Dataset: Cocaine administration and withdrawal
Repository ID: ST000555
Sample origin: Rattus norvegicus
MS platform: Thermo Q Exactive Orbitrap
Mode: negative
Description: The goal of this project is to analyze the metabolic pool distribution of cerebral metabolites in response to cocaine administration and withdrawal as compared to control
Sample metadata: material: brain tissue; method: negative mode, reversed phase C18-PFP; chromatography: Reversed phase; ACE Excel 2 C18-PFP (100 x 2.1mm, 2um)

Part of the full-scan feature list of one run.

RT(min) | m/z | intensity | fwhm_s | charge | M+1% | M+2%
4.35 | 414.3 | 9.3e3 | 4 | - | - | -
4.36 | 227.2 | 1.0e4 | 5 | - | - | -
4.37 | 745.0 | 2.8e4 | 2 | - | - | -
4.37 | 228.5 | 6.1e3 | 6 | - | - | -
4.37 | 226.1 | 2.0e4 | 2 | - | - | -
4.37 | 242.2 | 8.4e3 | 2 | - | - | -
4.38 | 410.3 | 1.7e4 | 4 | 1 | 28 | 15
4.38 | 252.1 | 1.2e4 | 3 | - | - | -
4.38 | 351.2 | 1.2e4 | 2 | - | - | -
4.38 | 329.3 | 6.1e3 | 3 | - | - | -
4.40 | 229.1 | 1.9e4 | 3 | 1 | 9 | -
4.40 | 497.0 | 6.5e3 | 4 | 1 | 39 | -
4.40 | 142.2 | 4.1e4 | 2 | - | - | -
4.40 | 307.1 | 3.7e4 | 2 | 1 | 20 | -
4.40 | 391.0 | 1.3e4 | 2 | - | - | -
4.40 | 413.2 | 1.2e4 | 2 | - | - | -
4.40 | 206.2 | 8.4e3 | 3 | - | - | -
4.40 | 431.3 | 6.5e3 | 3 | - | - | -
4.41 | 331.2 | 3.4e4 | 2 | 1 | 22 | -
4.41 | 313.0 | 9.1e3 | 2 | - | - | -
4.42 | 297.2 | 1.7e4 | 2 | 1 | 24 | -
4.42 | 330.3 | 6.1e3 | 4 | - | - | -
4.43 | 395.2 | 2.2e4 | 2 | - | - | -
4.43 | 955.3 | 2.1e4 | 2 | - | - | -
4.43 | 346.0 | 1.0e4 | 2 | - | - | -
4.43 | 955.8 | 1.2e4 | 2 | - | - | -
4.44 | 970.9 | 9.8e3 | 4 | - | - | -
4.44 | 808.8 | 9.6e3 | 4 | - | - | -
4.46 | 235.2 | 2.8e4 | 2 | - | - | -
4.46 | 493.3 | 2.5e4 | 2 | 1 | 25 | -
4.46 | 304.2 | 1.1e4 | 2 | 1 | 31 | 26
4.46 | 466.2 | 1.1e4 | 2 | - | - | -
4.46 | 154.1 | 7.6e3 | 2 | - | - | -
4.46 | 550.1 | 6.8e3 | 3 | - | - | -
4.46 | 960.1 | 6.3e3 | 2 | - | - | -
4.47 | 255.2 | 1.8e4 | 8 | - | - | -
4.47 | 239.1 | 6.8e3 | 3 | 1 | 27 | -
4.47 | 989.3 | 6.3e3 | 3 | - | - | -
4.48 | 355.2 | 1.3e4 | 2 | - | - | -
4.48 | 793.5 | 8.7e3 | 3 | - | - | -
4.48 | 356.9 | 6.4e3 | 3 | - | - | -
4.50 | 955.1 | 1.6e4 | 2 | - | - | -
4.51 | 515.3 | 2.2e4 | 2 | - | - | -
4.51 | 621.1 | 8.3e3 | 2 | 1 | 38 | -
4.51 | 616.2 | 7.5e3 | 3 | - | - | -
4.52 | 493.3 | 3.4e4 | 2 | 1 | 37 | 11
4.52 | 235.3 | 2.6e4 | 2 | - | - | -
4.52 | 598.8 | 1.2e4 | 4 | 1 | 31 | -
4.52 | 263.9 | 9.7e3 | 4 | - | - | -
4.52 | 528.4 | 9.0e3 | 2 | 1 | 49 | 22
4.53 | 166.2 | 3.4e4 | 2 | - | - | -
4.53 | 424.3 | 9.9e3 | 2 | - | - | -
4.53 | 439.9 | 7.5e3 | 3 | - | - | -
4.54 | 355.2 | 3.2e4 | 2 | 1 | 34 | -
4.54 | 438.8 | 1.3e4 | 2 | - | - | -
4.54 | 461.2 | 1.0e4 | 2 | - | - | -
4.54 | 444.3 | 2.6e4 | 2 | 1 | 25 | -
4.54 | 367.3 | 1.1e4 | 2 | - | - | -
4.54 | 227.1 | 7.9e3 | 4 | - | - | -
4.55 | 436.3 | 8.4e3 | 3 | 1 | 47 | -
4.55 | 761.9 | 6.4e3 | 2 | - | - | -
4.56 | 341.2 | 2.3e4 | 2 | 1 | 20 | -
4.56 | 951.8 | 1.1e4 | 3 | - | - | -
4.56 | 761.3 | 7.9e3 | 2 | - | - | -
4.57 | 736.6 | 1.3e4 | 2 | - | - | -
4.57 | 392.3 | 1.6e4 | 2 | 1 | 29 | -
4.57 | 414.3 | 1.1e4 | 3 | - | - | -
4.57 | 174.2 | 9.8e3 | 2 | - | - | -
4.58 | 215.2 | 2.2e4 | 2 | - | - | -
4.58 | 211.1 | 1.8e4 | 2 | - | - | -
4.58 | 283.2 | 1.0e4 | 4 | - | - | -
4.58 | 246.1 | 6.3e3 | 4 | - | - | -
4.58 | 388.2 | 6.1e3 | 9 | - | - | -
4.59 | 403.3 | 2.9e4 | 2 | 1 | 21 | -
4.59 | 425.3 | 6.4e3 | 4 | - | - | -
4.60 | 307.3 | 9.1e3 | 3 | - | - | -
4.61 | 157.1 | 5.0e4 | 2 | 1 | 15 | -
4.61 | 476.3 | 8.6e3 | 2 | - | - | -
4.61 | 357.1 | 8.1e3 | 6 | - | - | -
4.61 | 446.3 | 9.5e3 | 4 | - | - | -
4.62 | 452.2 | 1.4e4 | 5 | 1 | 43 | -
4.62 | 262.1 | 1.3e4 | 2 | - | - | -
4.62 | 474.3 | 1.1e4 | 5 | - | - | -
4.62 | 557.9 | 1.0e4 | 2 | - | - | -
4.62 | 366.2 | 7.8e3 | 6 | - | - | -
4.62 | 264.2 | 6.1e3 | 3 | - | - | -
4.63 | 278.2 | 1.3e4 | 2 | - | - | -
4.63 | 310.4 | 7.7e3 | 2 | - | - | -
4.64 | 621.5 | 2.9e4 | 2 | 1 | 43 | -
4.64 | 424.3 | 8.5e3 | 4 | - | - | -
4.64 | 643.4 | 7.2e3 | 3 | 1 | 59 | -
4.64 | 187.1 | 6.3e3 | 2 | - | - | -
4.64 | 418.4 | 6.2e3 | 4 | - | - | -
4.64 | 291.1 | 6.8e3 | 6 | - | - | -
4.65 | 586.8 | 3.9e4 | 1 | 1 | 41 | 22
4.65 | 377.0 | 3.8e4 | 2 | 1 | 33 | 11
4.65 | 609.3 | 1.8e4 | 2 | - | - | -
4.65 | 398.8 | 1.4e4 | 2 | 1 | 37 | -
4.65 | 631.2 | 1.3e4 | 1 | 1 | 41 | 23
4.65 | 421.2 | 8.9e3 | 3 | - | - | -
4.65 | 463.4 | 7.8e3 | 3 | 1 | 49 | -
4.65 | 482.4 | 6.8e3 | 3 | 1 | 33 | -
4.65 | 979.5 | 6.7e3 | 2 | - | - | -
4.65 | 653.3 | 6.6e3 | 3 | - | - | -
4.66 | 299.3 | 3.2e4 | 2 | 1 | 11 | -
4.66 | 671.3 | 1.1e4 | 3 | 1 | 38 | 23
4.66 | 338.2 | 9.9e3 | 3 | - | - | -
4.66 | 626.9 | 8.8e3 | 4 | - | - | -
4.66 | 649.3 | 8.1e3 | 3 | - | - | -
4.66 | 373.1 | 6.4e3 | 5 | - | - | -
4.67 | 417.1 | 2.6e4 | 2 | 1 | 25 | -
4.67 | 667.3 | 1.9e4 | 3 | - | - | -
4.67 | 439.2 | 1.7e4 | 2 | 1 | 36 | -
4.67 | 522.5 | 1.1e4 | 4 | 1 | 26 | 27
4.67 | 391.2 | 8.5e3 | 2 | - | - | -
4.67 | 645.0 | 8.3e3 | 1 | - | - | -
4.67 | 690.1 | 7.6e3 | 2 | - | - | -
4.67 | 416.4 | 8.2e3 | 3 | - | - | -
4.67 | 545.1 | 8.0e3 | 4 | - | - | -
4.68 | 375.1 | 8.1e3 | 2 | - | - | -
4.69 | 593.2 | 7.8e3 | 2 | 1 | 55 | -
4.70 | 250.8 | 1.1e4 | 13 | - | - | -
4.71 | 335.2 | 4.5e4 | 2 | 1 | 24 | 7
4.71 | 364.2 | 3.4e4 | 2 | 1 | 24 | -
4.71 | 167.0 | 1.0e4 | 11 | - | - | -
4.71 | 253.2 | 9.2e3 | 3 | 1 | 30 | -
4.72 | 998.6 | 7.9e3 | 2 | 1 | 65 | -
4.72 | 492.2 | 6.4e3 | 3 | - | - | -
4.73 | 357.1 | 2.4e4 | 4 | 1 | 25 | -
4.73 | 377.2 | 1.8e4 | 3 | 1 | 34 | -
4.73 | 271.2 | 1.2e4 | 2 | - | - | -
4.73 | 339.2 | 1.2e4 | 2 | - | - | -
4.73 | 440.6 | 1.0e4 | 3 | - | - | -
4.73 | 283.3 | 8.0e3 | 6 | - | - | -
4.74 | 422.3 | 4.0e4 | 2 | 1 | 37 | -
4.74 | 377.3 | 1.4e4 | 4 | - | - | -
4.74 | 315.2 | 8.0e3 | 3 | - | - | -
4.74 | 206.9 | 7.3e3 | 4 | - | - | -
4.74 | 399.2 | 6.5e3 | 3 | - | - | -
4.75 | 301.2 | 1.0e4 | 3 | 1 | 32 | -
4.75 | 272.8 | 7.4e3 | 10 | - | - | -
4.77 | 400.9 | 8.0e3 | 8 | - | - | -
4.77 | 370.5 | 6.9e3 | 12 | - | - | -
4.78 | 425.2 | 2.9e4 | 2 | 1 | 26 | -
4.78 | 342.2 | 2.4e4 | 2 | - | - | -
4.78 | 213.2 | 1.6e4 | 2 | 1 | 14 | -
4.78 | 303.1 | 1.6e4 | 2 | 1 | 27 | -
4.78 | 448.1 | 1.1e4 | 2 | - | - | -
4.79 | 362.9 | 2.1e4 | 2 | - | - | -
4.79 | 356.2 | 1.4e4 | 2 | - | - | -
4.79 | 281.2 | 1.1e4 | 5 | - | - | -
4.80 | 359.3 | 4.0e4 | 2 | 1 | 28 | -
4.81 | 227.2 | 1.7e4 | 2 | - | - | -
4.81 | 350.1 | 8.1e3 | 2 | - | - | -
4.81 | 502.3 | 7.8e3 | 3 | - | - | -
4.82 | 374.3 | 2.9e4 | 2 | 1 | 34 | -
4.82 | 506.2 | 1.1e4 | 4 | - | - | -
4.82 | 228.3 | 6.2e3 | 3 | - | - | -
4.82 | 209.1 | 9.9e3 | 2 | - | - | -
4.82 | 471.3 | 7.3e3 | 2 | - | - | -
4.82 | 506.9 | 6.2e3 | 3 | - | - | -
4.83 | 428.3 | 3.4e4 | 2 | 1 | 30 | -
4.83 | 512.0 | 1.8e4 | 3 | - | - | -
4.83 | 861.3 | 1.3e4 | 3 | - | - | -
4.83 | 534.2 | 1.3e4 | 2 | - | - | -
4.83 | 317.2 | 1.0e4 | 3 | - | - | -
4.83 | 369.3 | 9.4e3 | 3 | - | - | -
4.83 | 477.2 | 9.2e3 | 3 | - | - | -
4.83 | 427.4 | 7.7e3 | 2 | - | - | -
4.83 | 500.2 | 6.5e3 | 2 | - | - | -
4.84 | 405.4 | 2.5e4 | 3 | - | - | -
4.84 | 402.2 | 1.1e4 | 5 | - | - | -
4.84 | 511.5 | 8.8e3 | 3 | - | - | -
4.85 | 344.5 | 2.9e4 | 2 | - | - | -
4.85 | 345.5 | 2.8e4 | 2 | 1 | 35 | -
4.85 | 343.5 | 2.4e4 | 2 | - | - | -
4.85 | 342.4 | 1.4e4 | 2 | - | - | -
4.85 | 327.3 | 8.9e3 | 3 | - | - | -
4.85 | 340.4 | 8.1e3 | 2 | - | - | -
4.85 | 367.3 | 7.1e3 | 2 | - | - | -
4.85 | 341.3 | 7.0e3 | 3 | - | - | -
4.85 | 857.3 | 3.4e4 | 2 | - | - | -
4.85 | 285.3 | 8.7e3 | 2 | - | - | -
4.85 | 316.3 | 7.3e3 | 4 | - | - | -
4.86 | 335.2 | 2.6e4 | 3 | 1 | 30 | -
4.86 | 325.3 | 1.2e4 | 2 | - | - | -
4.86 | 563.4 | 6.3e3 | 3 | - | - | -
4.86 | 420.1 | 6.1e3 | 2 | - | - | -
4.87 | 213.2 | 5.0e4 | 2 | 1 | 11 | -
4.87 | 156.2 | 3.3e4 | 2 | - | - | -
4.87 | 337.3 | 2.0e4 | 2 | 1 | 30 | -
4.87 | 693.5 | 1.9e4 | 3 | 1 | 30 | 21
4.87 | 270.3 | 6.8e3 | 1 | - | - | -
4.87 | 169.1 | 6.3e3 | 21 | - | - | -
4.87 | 915.1 | 6.1e3 | 2 | - | - | -
4.88 | 239.2 | 8.5e3 | 3 | - | - | -
4.88 | 287.3 | 2.6e4 | 2 | 1 | 25 | -
4.88 | 455.4 | 1.5e4 | 2 | 1 | 36 | -
4.88 | 348.2 | 1.1e4 | 2 | - | - | -
4.88 | 431.3 | 1.0e4 | 2 | - | - | -
